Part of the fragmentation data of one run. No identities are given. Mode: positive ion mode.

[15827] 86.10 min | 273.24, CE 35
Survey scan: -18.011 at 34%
m/z (Th)    norm. int.
255.220     999
252.107     152
227.906     46
227.211     43
180.824     53
162.837     138
161.008     245

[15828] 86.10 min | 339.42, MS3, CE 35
m/z (Th)    norm. int.
265.151     999
247.265     192
189.341     90
165.032     59
153.229     357
149.058     54
135.081     295
109.188     111
107.035     55

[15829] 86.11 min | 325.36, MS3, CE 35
m/z (Th)    norm. int.
307.246     999
297.176     58
291.500     19
289.242     49
269.497     36
265.396     40
249.220     72
247.173     260
219.159     21
211.191     12
207.287     21
206.613     20
203.326     13
199.056     25
197.107     30
185.092     57
180.967     13
170.957     25
165.289     14
157.023     70
152.955     25
150.993     17
137.329     14
134.813     10
129.039     19
121.071     38
117.113     23
111.249     15

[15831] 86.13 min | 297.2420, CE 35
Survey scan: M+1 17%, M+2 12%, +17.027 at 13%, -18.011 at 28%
m/z (Th)    norm. int.
280.228     16
279.181     999
261.136     30
257.098     18
255.072     23
251.174     23
243.203     14
239.197     110
237.188     31
233.236     27
227.134     20
225.153     16
223.216     14
221.106     16
219.074     24
210.954     29
197.016     76
195.024     15
193.133     18
185.101     16
183.016     25
169.064     29
166.909     11
155.033     10
153.101     10
139.057     16
135.077     13
129.098     11
97.111      12

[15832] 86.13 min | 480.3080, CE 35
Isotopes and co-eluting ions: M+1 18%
m/z (Th)    norm. int.
463.471     29
462.293     77
445.297     11
339.347     999

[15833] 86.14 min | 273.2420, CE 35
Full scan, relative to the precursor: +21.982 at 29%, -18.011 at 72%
m/z (Th)    norm. int.
255.140     999
245.191     49
238.060     43
237.081     67
230.281     76
227.132     241
225.121     43
221.124     185
219.265     32
214.879     40
210.867     44
197.950     234
191.070     96
185.113     45
169.117     28
167.057     55
161.017     168
159.191     24
82.994      58

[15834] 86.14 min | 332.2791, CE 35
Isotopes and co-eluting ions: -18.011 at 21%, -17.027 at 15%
m/z (Th)    norm. int.
315.142     615
309.004     136
301.821     283
300.997     733
297.022     542
294.352     106
291.199     433
284.064     250
283.222     762
279.274     999
265.050     126
257.993     36
227.270     273
225.288     80
221.070     115
214.178     240
206.134     136
203.108     130
197.221     55
184.904     233
179.202     169
171.179     196
164.198     81
163.150     170
151.100     51
148.948     337
113.095     115

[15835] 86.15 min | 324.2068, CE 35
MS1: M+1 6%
m/z (Th)    norm. int.
268.156     999
212.229     27

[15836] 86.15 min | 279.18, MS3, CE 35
m/z (Th)    norm. int.
262.751     23
261.254     999
251.425     18
249.017     36
243.277     417
237.256     323
234.088     18
233.019     60
223.418     16
221.281     318
219.181     65
203.251     153
196.975     69
195.081     75
187.231     97
183.005     97
179.293     57
177.263     32
169.159     56
165.221     22
161.136     35
148.937     103
147.124     108
145.311     28
141.078     26
136.918     32
134.944     48
133.199     58
125.036     62
123.111     61
119.132     84
112.967     36
109.042     48
107.148     106
105.335     92
97.028      29

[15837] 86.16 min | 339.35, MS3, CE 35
m/z (Th)    norm. int.
265.261     901
247.408     999
165.018     176
163.275     92
153.030     141
149.054     397
139.116     349
137.023     167
121.027     60
109.196     384
107.118     92

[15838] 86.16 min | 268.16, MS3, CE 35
m/z (Th)    norm. int.
252.156     80
212.100     999
166.147     11

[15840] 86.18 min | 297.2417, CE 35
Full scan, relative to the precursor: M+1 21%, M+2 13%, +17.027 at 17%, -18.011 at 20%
m/z (Th)    norm. int.
280.284     23
279.183     999
261.097     72
253.302     15
251.162     33
241.210     16
239.242     112
237.213     50
233.245     12
225.040     31
223.116     11
221.239     29
219.130     14
210.924     37
203.112     11
197.072     45
195.034     18
185.088     21
183.031     30
169.047     15
139.083     12
123.087     11
109.138     15

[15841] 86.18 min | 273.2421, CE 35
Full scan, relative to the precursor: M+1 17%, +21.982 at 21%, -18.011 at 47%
m/z (Th)    norm. int.
255.996     27
255.154     999
244.984     70
237.228     44
232.004     42
231.288     12
209.237     45
195.046     13
189.008     21
163.013     21
158.076     16
110.927     12
79.042      23

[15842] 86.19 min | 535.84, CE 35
m/z (Th)    norm. int.
526.194     476
517.586     355
516.977     648
499.985     999
498.881     517
492.424     220
477.541     241
472.169     483
461.262     643
405.472     821
383.122     277
378.462     938
334.363     474
325.297     205
270.207     367
249.085     583

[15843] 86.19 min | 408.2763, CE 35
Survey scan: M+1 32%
m/z (Th)    norm. int.
390.778     178
390.048     999
367.444     299
359.095     84
341.190     925
311.189     113
268.019     157
265.236     275
182.954     98

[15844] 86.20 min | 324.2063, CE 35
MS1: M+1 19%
m/z (Th)    norm. int.
306.160     20
268.169     999
212.108     12

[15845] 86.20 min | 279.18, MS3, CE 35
m/z (Th)    norm. int.
261.236     999
243.232     308
237.023     117
233.212     90
221.144     447
218.954     77
207.165     28
203.251     208
197.129     99
195.156     27
191.257     135
186.969     67
183.027     141
173.049     26
169.031     75
166.979     49
165.025     35
163.208     79
161.133     75
156.898     56
155.328     59
153.015     41
147.149     61
144.925     54
141.092     94
139.139     42
135.350     24
133.256     23
124.891     144
120.941     146
119.134     64
110.999     29
109.137     57
107.013     80
98.205      73
91.148      29

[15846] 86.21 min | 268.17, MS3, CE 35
m/z (Th)    norm. int.
252.239     67
212.063     999

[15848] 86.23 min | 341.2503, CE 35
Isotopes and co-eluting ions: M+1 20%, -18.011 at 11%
m/z (Th)    norm. int.
323.305     999
299.319     33
297.093     18
262.809     24
259.175     18
253.142     15
247.282     78
245.128     64
217.127     12
211.234     35
205.064     16
197.180     12
187.037     20
170.813     16
157.100     20
151.189     21
143.103     13
135.131     68

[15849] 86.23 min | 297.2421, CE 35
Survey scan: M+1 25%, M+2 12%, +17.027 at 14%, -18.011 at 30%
m/z (Th)    norm. int.
280.279     19
279.234     999
261.264     56
257.241     12
256.027     10
255.076     11
251.307     18
243.164     17
239.192     106
237.238     37
225.194     23
221.180     34
211.258     17
203.238     17
197.008     40
185.226     14
169.116     12
138.958     16
136.934     18

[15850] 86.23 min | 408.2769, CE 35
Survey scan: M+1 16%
m/z (Th)    norm. int.
398.742     95
391.137     760
390.329     999
389.706     107
372.744     269
367.270     126
365.359     154
359.233     173
337.395     104
329.395     79
323.340     92
318.266     29
300.262     41
298.155     53
285.263     47
278.845     37
271.281     220
265.163     188
257.220     34
253.233     168
251.220     31
249.894     41
245.071     181
233.258     33
208.933     101
204.769     40
201.025     66
198.964     29
197.178     65
194.896     142
187.104     81
185.120     44
183.123     51
172.976     47
171.050     122
147.148     185

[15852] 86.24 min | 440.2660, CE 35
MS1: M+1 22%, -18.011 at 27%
m/z (Th)    norm. int.
431.760     172
425.893     121
423.303     103
422.356     999
412.104     163
411.205     52
395.171     89
394.391     127
386.735     91
384.049     34
379.388     123
358.043     330
353.363     56
335.358     167
324.256     58
308.265     122
280.924     191
263.179     52
254.973     52
231.210     61
201.242     67
189.170     100
139.108     94
133.107     116

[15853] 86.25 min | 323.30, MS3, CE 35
m/z (Th)    norm. int.
305.246     999
299.372     30
295.385     240
287.322     33
284.973     31
281.419     30
277.480     62
267.385     28
255.314     63
247.228     258
245.292     330
239.058     36
226.915     35
225.000     96
217.431     64
211.162     67
209.203     26
205.256     42
203.260     52
197.113     384
183.132     404
181.480     44
170.962     68
169.069     344
161.131     27
157.026     114
154.998     91
152.922     69
149.221     35
147.257     27
143.076     38
139.031     36
135.147     46
131.034     32
121.012     53
109.158     89

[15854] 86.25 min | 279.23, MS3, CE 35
m/z (Th)    norm. int.
272.754     79
261.293     999
251.259     157
243.231     684
237.223     80
221.157     180
219.195     83
217.100     53
207.185     54
203.163     221
197.137     49
191.174     79
183.016     236
181.436     39
177.463     123
175.014     165
173.139     422
161.217     262
151.059     214
149.268     35
147.029     79
138.969     42
134.805     180
127.170     42
122.990     205
120.935     58
118.969     72
116.892     53
110.857     128
109.125     34
96.991      93
95.055      62
80.739      34

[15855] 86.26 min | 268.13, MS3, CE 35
m/z (Th)    norm. int.
252.173     52
212.070     999
183.985     21
166.024     12
149.082     13

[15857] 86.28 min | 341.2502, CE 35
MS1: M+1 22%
m/z (Th)    norm. int.
323.335     999
313.038     10
305.284     28
299.213     22
295.311     45
247.265     85
245.193     69
205.025     13
187.086     19
172.983     13
171.021     12
159.083     17
148.980     17
143.016     24
135.080     49
121.035     38

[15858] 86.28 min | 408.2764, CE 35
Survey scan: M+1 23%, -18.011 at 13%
m/z (Th)    norm. int.
391.183     588
390.421     999
384.975     265
373.147     350
370.296     151
367.179     506
363.243     60
359.078     196
355.280     160
351.024     55
342.856     60
341.205     273
327.345     107
319.106     75
291.216     160
286.088     57
284.910     95
278.962     80
275.226     79
264.953     413
257.097     246
251.100     51
243.305     55
240.804     92
231.273     107
215.090     58
199.818     159
199.160     68
197.171     225
188.831     152
186.993     150
177.090     52
172.937     229
167.141     95
154.998     84
133.167     52

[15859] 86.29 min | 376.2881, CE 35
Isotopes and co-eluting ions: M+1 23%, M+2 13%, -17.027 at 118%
m/z (Th)    norm. int.
359.697     29
358.794     999
356.953     44
345.095     65
344.302     27
341.392     870
340.746     233
335.109     13
327.124     67
309.353     70
282.958     20
269.022     61
253.260     48
250.875     35
215.110     28
184.795     32
149.150     13
146.038     31

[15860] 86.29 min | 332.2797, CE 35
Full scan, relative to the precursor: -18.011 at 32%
m/z (Th)    norm. int.
315.047     488
314.345     999
305.124     265
302.357     52
301.017     220
300.061     66
297.031     314
296.325     173
282.972     164
279.246     437
269.071     204
261.238     32
254.949     79
248.135     130
246.973     196
242.978     36
241.170     72
227.197     52
222.978     91
221.118     125
212.957     63
187.151     220
177.913     138
177.202     116
171.131     59
169.004     145
158.974     123
150.983     83
141.961     95
137.093     100

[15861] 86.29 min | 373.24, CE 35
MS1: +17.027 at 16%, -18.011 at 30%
m/z (Th)    norm. int.
364.923     121
363.958     25
355.266     999
342.355     102
336.925     23
325.309     26
315.035     34
311.220     14
306.372     72
294.986     59
287.102     36
284.934     32
284.105     31
279.273     53
265.184     21
253.228     17
224.805     49
170.079     31
169.162     27
158.972     56
157.000     87

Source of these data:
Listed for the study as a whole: food metagenome, blank sample
Acquired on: LTQ-FT (Thermo Fisher Scientific)
Sample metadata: organism: food metagenome; food: Yogurt
Title: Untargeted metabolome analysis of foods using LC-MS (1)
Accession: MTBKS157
